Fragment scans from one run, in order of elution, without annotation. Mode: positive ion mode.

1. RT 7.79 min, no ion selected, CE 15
375.2127	100
389.1399	65
299.1998	59
317.2101	58
185.0958	55
722.3452	37
281.1893	32
407.1501	22
693.3917	22
390.1445	20

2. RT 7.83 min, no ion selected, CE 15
375.2132	100
389.1400	59
299.2000	59
317.2106	55
185.0959	54
722.3455	34
281.1895	31
407.1499	21
376.2167	19
693.3917	19

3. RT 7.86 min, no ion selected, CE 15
375.2130	100
299.1999	54
317.2104	51
185.0958	51
389.1398	50
281.1895	28
722.3452	24
376.2170	20
407.1497	18
183.1165	17

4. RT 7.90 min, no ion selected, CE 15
375.2133	100
299.1996	54
317.2102	50
185.0960	47
389.1397	43
281.1893	26
376.2165	19
722.3453	18
183.1167	17
167.0853	16

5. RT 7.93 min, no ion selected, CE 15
375.2132	100
299.2001	57
317.2105	54
185.0961	52
389.1395	37
281.1894	29
129.0697	18
376.2171	18
183.1167	18
167.0853	16

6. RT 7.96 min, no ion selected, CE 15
375.2134	100
240.2318	97
185.0958	77
299.2000	73
317.2103	69
281.1895	44
357.2021	40
389.1396	39
167.0853	29
129.0698	27

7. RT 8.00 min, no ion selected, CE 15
375.2123	100
185.0961	93
299.2002	90
317.2103	80
357.2016	76
240.2320	60
389.1392	56
281.1892	48
119.0855	45
279.0930	37

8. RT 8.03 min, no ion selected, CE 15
185.0957	100
357.2031	95
299.1997	89
317.2101	83
375.2130	80
119.0857	66
230.2477	64
281.1895	55
389.1392	54
279.0921	48

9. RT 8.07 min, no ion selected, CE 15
119.0854	100
357.2023	95
185.0959	93
299.1999	91
317.2106	72
375.2129	63
437.1919	59
281.1898	56
279.0927	50
389.1389	46

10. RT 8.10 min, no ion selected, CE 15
119.0856	100
357.2027	78
185.0960	72
437.1917	68
299.1997	63
317.2103	51
375.2133	42
281.1895	38
279.0928	38
389.1394	33

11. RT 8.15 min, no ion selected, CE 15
119.0856	100
437.1919	70
185.0957	49
357.2026	47
299.1995	43
317.2102	35
453.1664	30
279.0927	28
184.0732	23
281.1894	22

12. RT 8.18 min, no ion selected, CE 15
119.0856	100
437.1915	75
357.2021	53
185.0960	47
299.1997	42
317.2104	33
279.0929	30
453.1660	29
184.0733	27
201.0463	23

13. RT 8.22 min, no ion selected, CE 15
119.0857	100
437.1922	66
357.2028	55
185.0959	48
299.1997	39
317.2110	34
453.1664	34
184.0729	32
279.0926	26
281.1895	22

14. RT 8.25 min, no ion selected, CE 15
119.0856	100
437.1918	69
357.2023	57
185.0959	47
299.1995	42
453.1662	34
317.2105	32
184.0737	31
281.1893	28
279.0923	25

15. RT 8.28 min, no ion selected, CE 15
119.0857	100
437.1920	74
357.2025	55
185.0958	45
299.2000	36
453.1671	31
184.0731	30
317.2108	29
281.1893	23
279.0930	23

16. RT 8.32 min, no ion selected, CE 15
119.0855	100
437.1924	77
453.1664	33
357.2027	33
184.0733	30
185.0963	28
299.1997	27
317.2108	22
279.0927	21
281.1897	18

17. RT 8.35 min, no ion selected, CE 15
119.0854	100
437.1920	74
184.0731	36
453.1668	32
357.2021	23
279.0925	22
268.2633	20
185.0961	20
438.1951	19
299.1996	19

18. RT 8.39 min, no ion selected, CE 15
119.0856	100
437.1920	85
184.0730	37
453.1658	33
268.2625	27
438.1949	23
279.0930	22
201.0460	19
185.0956	17
299.1997	14

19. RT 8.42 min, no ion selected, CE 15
119.0855	100
437.1927	85
184.0734	45
453.1664	37
268.2631	33
255.2313	25
279.0923	25
438.1957	21
201.0463	20
105.0701	15

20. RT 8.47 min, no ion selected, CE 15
119.0858	100
437.1924	85
184.0733	70
255.2314	49
268.2634	39
279.0926	36
304.2991	35
453.1671	34
105.0699	33
89.0600	30

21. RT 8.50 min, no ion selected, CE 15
184.0734	100
119.0858	70
89.0599	53
105.0699	51
133.0860	46
437.1922	43
749.4059	40
279.0935	38
201.0468	33
793.4315	33

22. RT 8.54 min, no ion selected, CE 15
184.0732	100
268.2635	86
89.0600	72
105.0701	60
133.0859	56
119.0859	52
837.4575	36
794.6033	35
121.0650	35
793.4344	35

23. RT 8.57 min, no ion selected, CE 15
749.4062	100
793.4315	85
89.0598	72
184.0733	71
705.3798	69
133.0862	66
837.4578	54
121.0649	49
105.0699	48
765.3812	46

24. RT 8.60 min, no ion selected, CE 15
184.0735	100
749.4067	74
705.3813	64
133.0862	59
89.0600	58
105.0700	50
793.4318	48
121.0650	46
661.3532	40
293.2106	39

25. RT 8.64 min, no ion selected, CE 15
184.0736	100
293.2105	52
794.6042	32
89.0598	32
279.0930	31
133.0861	27
105.0701	25
219.1743	24
201.0464	23
119.0855	18

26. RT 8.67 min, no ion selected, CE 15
184.0732	100
293.2105	63
794.6042	33
89.0599	26
279.0926	22
201.0465	21
133.0860	20
105.0701	18
795.6086	16
337.2337	16

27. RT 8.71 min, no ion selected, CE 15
184.0732	100
293.2104	61
794.6048	33
89.0597	26
279.0926	25
201.0466	22
795.6081	17
133.0862	17
105.0701	15
119.0857	14

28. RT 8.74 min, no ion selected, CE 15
184.0733	100
293.2107	54
794.6038	34
279.0937	23
201.0458	21
89.0598	19
133.0863	19
795.6066	19
105.0706	14
337.1055	14

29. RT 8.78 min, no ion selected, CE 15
184.0731	100
293.2101	47
794.6036	38
89.0596	21
279.0934	20
133.0861	19
795.6077	18
105.0700	15
201.0465	15
227.2000	14

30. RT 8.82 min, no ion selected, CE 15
184.0731	100
293.2108	36
794.6025	27
227.2006	18
89.0597	18
133.0860	16
279.0924	15
201.0462	14
795.6053	13
105.0700	11

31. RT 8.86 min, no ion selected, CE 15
184.0732	100
794.6033	24
293.2107	23
227.2002	20
283.2624	15
89.0600	14
795.6057	13
279.0929	12
133.0863	11
201.0461	10

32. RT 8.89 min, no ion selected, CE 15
184.0730	100
227.2001	27
794.6033	23
293.2107	16
89.0597	13
133.0861	13
795.6071	11
284.3300	11
279.0930	10
201.0461	9

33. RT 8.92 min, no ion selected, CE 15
184.0734	100
227.2004	27
794.6038	22
284.3304	17
89.0600	15
98.9841	14
795.6071	13
133.0859	11
104.1069	10
279.0926	8

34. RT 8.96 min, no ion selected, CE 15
184.0733	100
227.2000	27
794.6028	20
104.1071	13
795.6080	11
89.0598	11
133.0862	10
279.0932	8
86.0966	7
201.0462	7

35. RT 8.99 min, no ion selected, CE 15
184.0733	100
227.2002	24
794.6038	20
104.1071	15
89.0598	11
795.6062	11
520.3390	10
133.0862	9
95.0857	9
86.0964	7

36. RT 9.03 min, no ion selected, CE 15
184.0732	100
227.2001	24
794.6028	22
104.1070	16
520.3372	11
89.0598	11
296.2938	11
795.6062	10
133.0862	10
95.0855	8

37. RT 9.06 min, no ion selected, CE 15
184.0731	100
794.6037	26
227.2002	22
296.2941	16
104.1070	13
795.6073	12
520.3381	12
89.0596	10
133.0859	10
95.0856	10

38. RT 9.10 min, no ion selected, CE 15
184.0732	100
794.6036	28
296.2943	17
227.2002	16
795.6076	16
89.0599	12
95.0858	12
116.0529	10
133.0860	10
81.0699	10

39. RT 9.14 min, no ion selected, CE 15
184.0733	100
794.6033	29
795.6065	15
95.0857	14
296.2943	12
133.0860	11
89.0600	11
227.2002	10
81.0700	10
105.0701	10

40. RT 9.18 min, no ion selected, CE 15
184.0734	100
794.6035	31
795.6068	15
89.0599	11
133.0860	10
95.0858	10
105.0700	8
368.4246	7
81.0701	7
279.0927	6

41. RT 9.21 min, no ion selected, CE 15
184.0732	100
794.6038	30
795.6080	15
421.2318	11
89.0596	10
133.0861	9
105.0698	8
95.0857	7
311.2939	7
368.4236	7

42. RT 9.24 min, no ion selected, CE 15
184.0733	100
421.2317	33
794.6028	31
795.6067	15
89.0599	9
133.0859	9
199.0727	9
105.0700	7
368.4239	7
321.1429	7

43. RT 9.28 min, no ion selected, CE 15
184.0732	100
794.6026	31
421.2317	27
795.6061	15
89.0598	8
133.0858	7
105.0701	7
104.1069	7
199.0727	6
496.3372	6

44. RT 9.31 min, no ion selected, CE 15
184.0733	100
794.6036	26
421.2316	21
795.6066	13
496.3391	10
104.1070	8
105.0701	8
89.0598	8
133.0860	7
368.4243	6

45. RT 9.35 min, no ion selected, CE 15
184.0733	100
794.6030	28
421.2314	20
795.6069	13
89.0599	10
496.3377	9
133.0860	9
105.0700	8
104.1072	7
368.4243	7

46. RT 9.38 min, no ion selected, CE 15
184.0732	100
794.6036	30
421.2314	16
795.6067	14
89.0600	11
133.0860	10
105.0700	9
368.4241	8
897.4951	7
853.4690	6

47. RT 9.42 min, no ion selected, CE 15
184.0733	100
794.6033	31
795.6072	16
421.2320	13
89.0598	12
133.0860	11
368.4242	9
105.0700	9
227.2006	8
765.4163	7

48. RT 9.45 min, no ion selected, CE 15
184.0731	100
794.6033	31
795.6074	15
368.4240	10
89.0597	9
133.0859	9
227.2001	8
105.0699	7
633.3381	7
677.3644	7

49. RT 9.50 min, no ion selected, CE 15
184.0732	100
794.6033	33
795.6071	15
227.2000	8
133.0857	8
89.0597	7
368.4240	7
104.1071	6
105.0700	5
185.0763	5

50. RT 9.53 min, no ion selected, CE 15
184.0732	100
794.6026	37
795.6066	18
340.3928	13
227.2001	8
89.0597	6
133.0859	6
796.6098	5
185.0765	5
104.1070	5

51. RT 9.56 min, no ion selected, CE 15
184.0732	100
794.6041	35
795.6072	16
750.5604	7
89.0598	6
227.2005	6
133.0860	5
340.3932	5
185.0764	5
796.6096	4

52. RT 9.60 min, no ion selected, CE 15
184.0731	100
794.6033	38
795.6069	19
750.5599	9
89.0598	7
133.0858	6
796.6094	5
185.0763	5
227.2002	5
751.5638	4

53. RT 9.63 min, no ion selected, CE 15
184.0732	100
794.6030	37
795.6066	17
324.3253	10
89.0598	8
133.0860	7
639.4059	6
683.4318	6
185.0766	5
796.6105	5

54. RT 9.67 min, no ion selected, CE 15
184.0732	100
324.3252	37
794.6031	36
795.6066	18
89.0599	9
133.0860	9
551.3537	9
595.3801	8
507.3283	8
325.3291	8

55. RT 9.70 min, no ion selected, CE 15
184.0732	100
794.6033	36
324.3253	34
795.6068	18
507.3279	15
463.3015	12
551.3538	11
89.0598	9
133.0860	9
595.3805	8

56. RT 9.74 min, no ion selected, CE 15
184.0732	100
794.6035	34
795.6069	17
368.4243	17
507.3278	14
463.3019	13
324.3253	11
551.3535	10
419.2757	8
89.0597	8

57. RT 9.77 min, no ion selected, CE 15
184.0733	100
368.4239	51
794.6027	36
795.6066	18
369.4276	13
463.3015	12
507.3279	12
551.3539	8
419.2754	7
89.0597	6

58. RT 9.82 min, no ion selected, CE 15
184.0732	100
794.6023	34
795.6061	16
368.4241	11
507.3275	7
463.3016	7
185.0764	5
796.6108	5
89.0597	4
419.2749	4

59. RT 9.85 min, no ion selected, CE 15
184.0732	100
794.6031	35
795.6061	17
368.4239	5
796.6100	5
185.0761	5
86.0965	4
89.0598	3
133.0858	3
770.6021	3

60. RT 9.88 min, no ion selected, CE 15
184.0733	100
794.6030	36
795.6066	17
185.0766	5
796.6108	5
86.0966	4
368.4243	4
89.0598	3
820.6188	3
133.0859	3

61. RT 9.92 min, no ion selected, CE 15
184.0732	100
794.6033	37
795.6066	18
796.6115	5
185.0762	5
86.0965	4
820.6190	3
89.0598	3
133.0858	3
770.6038	3

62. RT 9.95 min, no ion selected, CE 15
184.0732	100
794.6024	35
795.6058	17
796.6095	5
185.0764	5
89.0597	4
86.0965	3
820.6175	3
133.0858	3
770.6033	3

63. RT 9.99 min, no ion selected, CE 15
184.0732	100
794.6029	35
795.6061	17
796.6111	5
185.0762	5
86.0965	4
89.0598	3
820.6182	3
770.6025	3
133.0858	3

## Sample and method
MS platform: Waters SYNAPT G2-S
